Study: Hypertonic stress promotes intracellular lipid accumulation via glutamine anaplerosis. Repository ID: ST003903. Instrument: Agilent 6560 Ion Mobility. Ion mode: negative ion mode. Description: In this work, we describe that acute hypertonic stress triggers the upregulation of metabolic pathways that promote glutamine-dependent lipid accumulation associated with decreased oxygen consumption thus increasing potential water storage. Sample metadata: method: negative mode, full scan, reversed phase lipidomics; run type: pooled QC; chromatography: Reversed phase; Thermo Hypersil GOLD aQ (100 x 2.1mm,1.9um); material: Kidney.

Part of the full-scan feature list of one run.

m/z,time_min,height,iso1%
992.803,17.04,9.2e3,-
1161.076,17.04,8.5e3,-
966.788,17.06,2.2e4,73
254.987,17.06,1.6e4,-
255.003,17.06,1.2e4,-
891.054,17.06,1.2e4,-
945.058,17.06,1.2e4,-
963.061,17.06,1.1e4,-
1101.067,17.06,9.4e3,-
1179.076,17.06,7.7e3,-
655.035,17.08,1.4e4,-
425.013,17.08,1.4e4,-
305.020,17.08,1.1e4,-
1175.077,17.08,8.8e3,-
1193.078,17.08,8.7e3,-
330.996,17.09,2.0e4,-
819.048,17.09,1.5e4,-
304.997,17.09,1.4e4,-
907.056,17.09,1.2e4,-
185.027,17.09,9.8e3,-
285.206,17.09,9.7e3,-
411.012,17.11,1.5e4,-
761.043,17.11,1.3e4,-
222.999,17.11,1.0e4,-
229.007,17.11,9.4e3,-
1157.076,17.11,9.0e3,-
433.014,17.13,2.0e4,-
599.028,17.13,1.4e4,-
241.005,17.13,1.2e4,-
1111.072,17.13,8.7e3,-
201.113,17.13,8.5e3,-
1191.078,17.13,8.2e3,-
942.711,17.14,1.6e4,65
631.028,17.14,1.3e4,-
1187.080,17.14,8.0e3,-
495.019,17.16,1.6e4,-
951.059,17.16,1.1e4,-
252.990,17.16,1.1e4,-
215.092,17.16,8.5e3,-
968.801,17.18,1.4e4,63
705.039,17.18,1.4e4,-
369.033,17.18,1.1e4,-
677.035,17.19,1.4e4,-
264.991,17.19,1.3e4,-
1094.930,17.19,1.3e4,-
266.988,17.19,1.3e4,-
283.001,17.19,1.2e4,-
917.057,17.19,1.1e4,-
1010.814,17.21,2.1e4,62
707.039,17.21,1.4e4,-
1044.934,17.21,1.3e4,-
1179.075,17.21,8.0e3,-
1165.076,17.21,7.6e3,-
280.998,17.23,2.1e4,-
244.986,17.23,1.9e4,-
242.991,17.23,1.8e4,-
264.995,17.23,1.5e4,-
897.055,17.23,1.2e4,-
1115.072,17.23,9.8e3,-
1037.066,17.23,9.8e3,-
1394.912,17.23,9.6e3,-
1105.070,17.23,9.1e3,-
1400.958,17.23,8.9e3,-
1177.074,17.23,7.9e3,-
245.002,17.24,1.5e4,-
231.003,17.24,1.4e4,-
228.991,17.24,1.2e4,-
1203.081,17.24,8.5e3,-
873.862,17.26,1.8e4,59
887.720,17.26,1.6e4,56
661.035,17.26,1.5e4,-
503.020,17.26,1.4e4,-
489.019,17.26,1.4e4,-
180.990,17.26,1.4e4,-
797.047,17.26,1.3e4,-
267.006,17.26,1.1e4,-
1163.075,17.26,8.0e3,-
336.998,17.28,1.6e4,-
481.010,17.28,1.6e4,-
325.001,17.28,1.6e4,-
744.954,17.28,1.4e4,-
789.046,17.28,1.4e4,-
649.033,17.28,1.3e4,-
843.050,17.28,1.3e4,-
337.027,17.28,1.2e4,-
1189.078,17.28,8.4e3,-
1171.078,17.28,8.0e3,-
617.031,17.29,1.4e4,-
1345.914,17.29,1.4e4,92
241.008,17.29,1.2e4,-
955.060,17.29,1.1e4,-
242.987,17.31,1.5e4,-
1244.919,17.31,1.5e4,-
457.016,17.31,1.4e4,-
795.045,17.31,1.3e4,-
243.004,17.31,9.6e3,-
238.995,17.31,9.3e3,-
855.051,17.33,1.2e4,-
871.053,17.33,1.2e4,-
1133.072,17.33,8.8e3,-
661.686,17.34,1.6e4,-
315.145,17.36,7.8e3,-
1025.821,17.37,1.4e4,-
681.030,17.37,1.1e4,-
257.138,17.37,9.1e3,-
327.253,17.37,8.6e3,-
369.192,17.39,8.3e3,-
271.191,17.41,1.3e4,-
355.284,17.41,8.9e3,-
369.301,17.41,8.0e3,-
1449.975,17.42,2.2e4,87
259.118,17.42,1.6e4,-
273.134,17.42,1.4e4,-
662.689,17.42,8.5e3,-
267.005,17.46,1.0e4,-
1475.992,17.46,9.7e3,98
481.011,17.49,1.4e4,-
241.009,17.49,1.2e4,-
1385.946,17.49,1.0e4,87
1135.074,17.49,8.8e3,-
675.698,17.51,1.2e4,-
465.017,17.52,1.9e4,-
230.987,17.52,1.8e4,-
794.950,17.52,1.8e4,-
741.041,17.52,1.4e4,-
283.003,17.52,1.3e4,-
373.186,17.52,7.9e3,-
848.673,17.54,2.1e4,58
537.022,17.54,1.6e4,-
545.023,17.54,1.6e4,-
397.012,17.54,1.5e4,-
337.000,17.54,1.5e4,-
605.030,17.54,1.4e4,-
1109.072,17.54,8.8e3,-
371.009,17.56,1.6e4,-
591.030,17.56,1.5e4,-
575.028,17.56,1.5e4,-
723.040,17.56,1.4e4,-
747.042,17.56,1.4e4,-
305.020,17.56,1.2e4,-
260.998,17.56,1.1e4,-
981.062,17.56,1.1e4,-
994.936,17.56,1.1e4,-
218.997,17.56,8.8e3,-
729.041,17.57,1.4e4,-
304.997,17.57,1.4e4,-
263.002,17.57,1.2e4,-
266.997,17.57,1.1e4,-
644.961,17.57,1.0e4,-
1073.067,17.57,1.0e4,-
251.010,17.57,9.1e3,-
666.509,17.57,8.5e3,-
1203.081,17.57,7.6e3,-
844.946,17.59,2.0e4,-
381.000,17.59,1.8e4,-
369.003,17.59,1.6e4,-
633.032,17.59,1.5e4,-
218.988,17.59,1.3e4,-
694.958,17.59,1.2e4,-
311.004,17.59,1.2e4,-
1085.071,17.59,9.9e3,-
1125.074,17.59,8.8e3,-
1145.074,17.59,8.8e3,-
1165.077,17.59,8.0e3,-
1195.078,17.59,7.8e3,-
1344.912,17.59,7.6e3,-
713.029,17.61,1.4e4,-
781.045,17.61,1.3e4,-
250.994,17.61,1.3e4,-
617.034,17.61,1.2e4,-
255.003,17.61,1.1e4,-
229.007,17.61,9.3e3,-
1077.068,17.61,9.2e3,-
1173.079,17.61,8.9e3,-
680.960,17.61,8.0e3,-
111.045,17.61,7.9e3,-
659.034,17.62,1.6e4,-
673.036,17.62,1.5e4,-
443.016,17.62,1.4e4,-
1447.959,17.62,1.4e4,-
771.045,17.62,1.4e4,-
733.041,17.62,1.4e4,-
767.045,17.62,1.4e4,-
1031.063,17.62,1.0e4,-
1033.063,17.62,9.8e3,-
1049.066,17.62,9.8e3,-
1063.067,17.62,9.5e3,-
1119.072,17.62,9.1e3,-
1187.081,17.62,8.1e3,-
1153.075,17.62,7.6e3,-
1421.943,17.64,2.2e4,-
557.027,17.64,1.4e4,-
657.036,17.64,1.4e4,-
699.478,17.64,1.4e4,88
737.042,17.64,1.4e4,-
837.050,17.64,1.3e4,-
975.061,17.64,1.2e4,-
913.057,17.64,1.1e4,-
266.988,17.64,1.1e4,-
1011.064,17.64,1.0e4,-
712.486,17.64,9.9e3,-
1091.068,17.64,9.9e3,-
523.022,17.66,1.4e4,-
474.285,17.66,1.4e4,-
809.047,17.66,1.3e4,-
815.048,17.66,1.3e4,-
553.025,17.66,1.3e4,-
847.051,17.66,1.3e4,-
887.053,17.66,1.2e4,-
929.057,17.66,1.1e4,-
939.058,17.66,1.1e4,-
1023.066,17.66,1.0e4,-
357.191,17.66,8.1e3,-
1183.077,17.66,7.7e3,-
629.032,17.67,1.6e4,-
725.040,17.67,1.5e4,-
481.008,17.67,1.4e4,-
793.046,17.67,1.3e4,-
863.053,17.67,1.2e4,-
1448.963,17.67,1.2e4,-
923.057,17.67,1.1e4,-
993.063,17.67,1.0e4,-
1159.077,17.67,9.0e3,-
1191.079,17.67,7.6e3,-
1422.947,17.69,1.9e4,-
330.996,17.69,1.8e4,-
336.999,17.69,1.6e4,-
214.995,17.69,9.8e3,-
243.004,17.69,9.7e3,-
1127.075,17.69,9.0e3,-
941.059,17.71,1.2e4,-
1194.922,17.71,1.1e4,-
1057.067,17.71,1.0e4,-
1147.072,17.71,8.7e3,-
244.985,17.72,1.6e4,-
245.002,17.72,1.4e4,-
327.001,17.72,1.2e4,-
983.061,17.72,1.0e4,-
1071.070,17.72,9.7e3,-
210.999,17.72,9.3e3,-
1189.081,17.72,8.0e3,-
739.042,17.74,1.5e4,-
603.031,17.74,1.3e4,-
959.060,17.74,1.1e4,-
1117.071,17.74,9.2e3,-
1169.078,17.74,7.8e3,-
497.021,17.76,1.8e4,-
242.991,17.76,1.7e4,-
581.024,17.76,1.5e4,-
631.024,17.76,1.3e4,-
1149.073,17.76,8.7e3,-
1179.077,17.76,7.8e3,-
944.939,17.77,2.3e4,-
894.943,17.77,2.2e4,-
563.025,17.77,1.5e4,-
905.055,17.77,1.2e4,-
305.020,17.77,1.2e4,-
264.991,17.77,1.1e4,-
1097.072,17.77,9.0e3,-
669.035,17.79,1.4e4,-
469.020,17.81,1.8e4,-
701.038,17.81,1.4e4,-
541.025,17.81,1.4e4,-
264.996,17.81,1.3e4,-
989.062,17.81,1.0e4,-
251.001,17.81,1.0e4,-
1123.072,17.81,8.2e3,-
363.008,17.82,1.8e4,-
645.030,17.82,1.4e4,-
231.004,17.82,1.4e4,-
885.899,17.86,1.6e4,73
229.144,17.86,1.2e4,-
915.909,17.86,8.7e3,-
243.160,17.89,1.1e4,-
1413.978,17.92,2.1e4,84
1478.010,17.92,1.0e4,86
1439.995,17.92,1.0e4,86
816.579,17.92,8.1e3,-
262.993,17.94,9.5e3,-
294.993,17.96,1.0e4,-
285.206,17.97,1.2e4,-
257.175,18.01,8.6e3,-
215.128,18.01,8.0e3,-
329.160,18.02,1.1e4,-
257.139,18.02,9.8e3,-
313.238,18.02,9.6e3,-
373.186,18.02,9.0e3,-
261.002,18.02,8.6e3,-
369.192,18.02,7.6e3,-
703.732,18.04,1.3e4,-
1131.072,18.04,9.6e3,-
387.201,18.04,9.3e3,-
111.045,18.04,8.5e3,-
369.300,18.04,8.4e3,-
327.253,18.04,8.2e3,-
337.027,18.06,1.2e4,-
357.190,18.06,8.2e3,-
1171.080,18.06,8.1e3,-
355.285,18.06,8.0e3,-
242.988,18.07,1.4e4,-
759.042,18.09,1.4e4,-
264.997,18.09,1.1e4,-
271.004,18.09,1.1e4,-
565.026,18.10,1.5e4,-
511.023,18.10,1.5e4,-
623.032,18.10,1.5e4,-
745.040,18.10,1.3e4,-
327.002,18.10,1.3e4,-
867.053,18.10,1.3e4,-
369.033,18.10,1.2e4,-
893.055,18.10,1.1e4,-
1244.919,18.10,1.1e4,-
1027.065,18.10,1.1e4,-
305.020,18.10,1.1e4,-
1143.076,18.10,8.6e3,-
260.997,18.12,1.0e4,-
997.063,18.12,1.0e4,-
794.951,18.12,9.6e3,-
1123.073,18.12,8.4e3,-
1185.082,18.12,7.7e3,-
894.943,18.14,2.2e4,-
849.052,18.14,1.3e4,-
1021.065,18.14,1.0e4,-
431.228,18.14,7.8e3,-
517.020,18.15,1.5e4,-
727.038,18.15,1.4e4,-
933.057,18.15,1.2e4,-
1157.078,18.15,8.3e3,-
613.029,18.17,1.4e4,-
714.018,18.17,1.1e4,-
947.059,18.17,1.1e4,-
266.999,18.17,9.9e3,-
1457.028,18.17,9.8e3,-
1480.031,18.17,7.9e3,-
294.996,18.19,1.2e4,-
895.054,18.19,1.2e4,-
1294.916,18.19,1.1e4,-
1017.063,18.19,1.0e4,-
185.081,18.19,8.5e3,-
242.989,18.20,1.6e4,-
453.015,18.20,1.6e4,-
531.016,18.20,1.5e4,-
735.043,18.20,1.4e4,-
751.043,18.20,1.4e4,-
825.049,18.20,1.3e4,-
813.049,18.20,1.3e4,-
713.494,18.20,1.3e4,-
831.050,18.20,1.3e4,-
869.052,18.20,1.3e4,-
901.055,18.20,1.2e4,-
1095.070,18.20,9.7e3,-
1121.072,18.20,8.4e3,-
1167.078,18.20,7.8e3,-
1344.912,18.20,7.6e3,-
413.012,18.22,1.8e4,-
607.032,18.22,1.5e4,-
749.044,18.22,1.4e4,-
653.036,18.22,1.3e4,-
229.008,18.22,8.8e3,-
769.044,18.24,1.4e4,-
585.028,18.24,1.3e4,-
909.057,18.24,1.2e4,-
1144.926,18.24,1.1e4,-
1051.067,18.24,1.1e4,-
1081.070,18.24,9.2e3,-
1449.975,18.25,1.8e4,88
313.005,18.25,1.6e4,-
303.003,18.25,1.4e4,-
651.033,18.25,1.4e4,-
689.038,18.25,1.4e4,-
961.060,18.25,1.1e4,-
1177.078,18.25,7.7e3,-
507.021,18.27,1.5e4,-
336.998,18.27,1.4e4,-
1094.929,18.27,1.3e4,-
1044.933,18.27,1.3e4,-
714.006,18.27,1.2e4,-
337.027,18.27,1.1e4,-
1009.065,18.27,1.0e4,-
1035.066,18.27,1.0e4,-
1103.070,18.27,9.2e3,-
387.201,18.27,8.5e3,-
1181.079,18.27,7.7e3,-
337.006,18.29,1.3e4,-
803.047,18.29,1.3e4,-
304.997,18.30,1.6e4,-
615.031,18.30,1.5e4,-
791.045,18.30,1.4e4,-
757.043,18.30,1.4e4,-
393.009,18.30,1.3e4,-
255.004,18.30,1.1e4,-
1423.959,18.30,1.0e4,80
1187.082,18.30,7.9e3,-
1175.080,18.30,7.8e3,-
643.034,18.32,1.5e4,-
525.024,18.32,1.4e4,-
635.033,18.32,1.4e4,-
263.003,18.32,1.3e4,-
823.048,18.32,1.2e4,-
423.010,18.34,1.9e4,-
